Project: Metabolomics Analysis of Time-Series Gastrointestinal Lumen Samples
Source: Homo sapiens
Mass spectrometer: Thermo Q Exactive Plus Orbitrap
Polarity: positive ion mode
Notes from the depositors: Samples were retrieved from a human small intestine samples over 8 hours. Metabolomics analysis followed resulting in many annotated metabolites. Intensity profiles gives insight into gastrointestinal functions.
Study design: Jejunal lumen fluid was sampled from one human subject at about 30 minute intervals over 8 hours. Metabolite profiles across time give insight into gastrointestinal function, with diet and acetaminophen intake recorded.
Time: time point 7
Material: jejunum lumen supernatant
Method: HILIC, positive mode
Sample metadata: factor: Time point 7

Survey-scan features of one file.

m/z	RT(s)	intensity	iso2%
70.065	469	2.1e6	-
158.964	469	1.6e6	-
122.109	469	1.2e6	-
165.123	469	2.1e5	-
72.081	469	1.3e6	-
182.082	470	7.6e5	-
102.128	470	1.5e6	-
189.124	470	7.5e5	-
258.132	470	1.9e5	-
162.113	470	2.2e6	-
116.071	470	1.6e6	98
77.109	470	8.0e5	-
350.086	470	2.9e5	-
255.101	470	2.2e5	-
125.131	470	2.1e5	-
166.129	470	2.1e5	-
260.161	470	2.0e5	-
362.927	471	2.3e6	-
273.056	471	2.2e6	-
430.915	471	1.9e6	-
122.109	471	1.1e6	-
162.051	471	8.2e5	-
566.890	471	7.7e5	-
241.155	471	6.1e5	-
341.044	471	6.0e5	-
167.079	471	5.9e5	-
306.076	471	4.2e5	-
233.150	471	3.5e5	-
345.130	471	3.3e5	-
431.013	471	2.8e5	-
184.095	471	2.4e5	-
238.089	471	2.3e5	-
294.940	471	1.7e6	-
170.101	471	1.4e6	-
498.902	471	1.1e6	-
295.039	471	8.7e5	-
140.069	471	7.0e5	-
477.019	471	4.1e5	-
838.840	471	3.3e5	-
185.115	471	2.9e5	-
220.168	471	2.8e5	-
304.060	471	2.5e5	-
230.159	471	2.5e5	-
218.152	472	4.9e5	-
64.016	472	2.3e6	-
770.853	472	3.3e5	-
634.878	473	4.8e5	-
173.079	473	3.5e5	-
298.026	473	1.9e5	-
75.100	474	2.2e6	-
102.128	474	1.7e6	-
183.087	474	8.6e5	-
702.865	474	4.3e5	-
165.076	474	2.2e5	-
219.134	474	7.4e5	-
118.065	475	1.9e6	-
72.081	475	1.7e6	-
246.146	475	2.8e5	-
241.116	475	2.5e5	-
129.055	475	2.5e5	-
277.090	476	1.5e6	-
114.092	476	1.1e6	-
88.076	477	2.4e6	-
72.081	477	1.6e6	-
214.145	477	4.9e5	-
205.013	477	3.8e5	-
205.120	477	3.4e5	-
253.119	477	2.7e5	-
214.033	477	5.9e5	-
470.262	477	3.0e5	-
115.123	478	2.0e6	-
97.076	478	2.4e5	-
259.093	478	2.2e5	-
118.065	478	2.3e6	-
123.115	478	2.2e6	-
72.081	478	1.7e6	-
332.183	478	2.4e5	-
102.128	478	1.9e6	-
169.170	478	4.4e5	-
88.076	479	2.5e6	-
145.170	479	1.4e6	-
96.081	479	5.8e5	-
541.335	479	2.3e5	-
310.177	479	2.3e5	-
242.103	479	2.1e5	-
295.130	479	4.7e5	-
156.150	479	4.3e5	-
115.123	480	2.1e6	-
114.092	480	1.4e6	-
167.155	480	1.1e6	-
100.112	480	9.0e5	-
458.262	480	3.8e5	-
144.139	480	3.1e5	-
253.119	480	2.7e5	-
134.118	480	8.5e5	-
140.127	480	5.1e5	-
185.185	480	2.2e5	-
307.101	480	1.9e5	-
233.064	481	8.6e5	-
157.134	481	3.0e5	-
